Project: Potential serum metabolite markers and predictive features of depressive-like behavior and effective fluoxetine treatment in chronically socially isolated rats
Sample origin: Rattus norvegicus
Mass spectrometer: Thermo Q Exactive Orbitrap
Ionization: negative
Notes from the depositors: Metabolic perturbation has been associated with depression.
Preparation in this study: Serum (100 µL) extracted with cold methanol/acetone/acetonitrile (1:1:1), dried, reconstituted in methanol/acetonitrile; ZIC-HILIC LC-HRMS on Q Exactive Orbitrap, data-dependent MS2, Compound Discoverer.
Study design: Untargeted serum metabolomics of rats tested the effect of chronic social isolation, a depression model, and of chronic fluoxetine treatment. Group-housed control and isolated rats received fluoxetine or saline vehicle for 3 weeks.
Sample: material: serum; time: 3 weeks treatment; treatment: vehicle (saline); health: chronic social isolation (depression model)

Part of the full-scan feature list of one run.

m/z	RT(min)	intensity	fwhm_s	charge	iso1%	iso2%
215.8866	29.04	1.2e4	75	-	-	-
145.0518	29.21	3.7e4	152	-	-	-
75.0090	29.27	1.5e5	31	-	-	-
91.0043	29.38	5.7e5	14	-	-	-
119.9485	29.38	1.6e5	17	-	-	-
128.9345	29.38	1.4e5	17	-	-	-
66.0097	29.38	8.3e4	17	-	-	-
89.0155	29.38	1.8e4	35	-	-	-
89.0352	29.38	1.4e4	31	-	-	-
90.0284	29.44	3.6e5	31	-	-	-
216.8813	29.50	1.1e4	76	-	-	-
116.9085	29.61	1.4e5	89	-	-	-
94.9258	29.61	7.5e4	92	-	-	-
89.0036	29.61	1.1e4	17	-	-	-
116.9299	29.67	1.2e5	109	-	-	-
125.9302	29.67	2.0e4	65	-	-	-
115.9221	29.85	5.7e4	59	-	-	-
87.0094	29.96	3.5e5	25	-	-	-
103.0412	29.96	7.4e4	28	-	-	-
138.0321	29.96	4.0e4	108	-	-	-
83.0256	30.02	9.3e4	45	-	-	-
89.0478	30.02	1.7e4	35	-	-	-
89.0029	30.14	1.7e4	77	-	-	-
89.0225	30.20	7.4e4	46	-	-	-
87.0094	30.32	3.0e5	14	-	-	-
83.0255	30.32	1.0e5	25	-	-	-
75.0090	30.32	9.6e4	64	-	-	-
90.0284	30.44	2.5e5	43	-	-	-
152.8848	30.44	1.1e4	151	-	-	-
92.0352	30.55	2.2e5	32	-	-	-
134.8959	30.55	7.7e4	39	-	-	-
125.9302	30.55	3.2e4	57	-	-	-
89.0036	30.55	8.1e3	35	-	-	-
92.9288	30.61	1.6e5	125	-	-	-
121.9454	30.61	7.9e4	132	-	-	-
120.9026	30.61	5.2e4	78	-	-	-
135.9722	30.61	3.4e4	122	-	-	-
89.0472	30.73	1.5e4	25	-	-	-
86.0002	30.85	2.6e5	50	-	-	-
83.0255	30.91	9.5e4	43	-	-	-
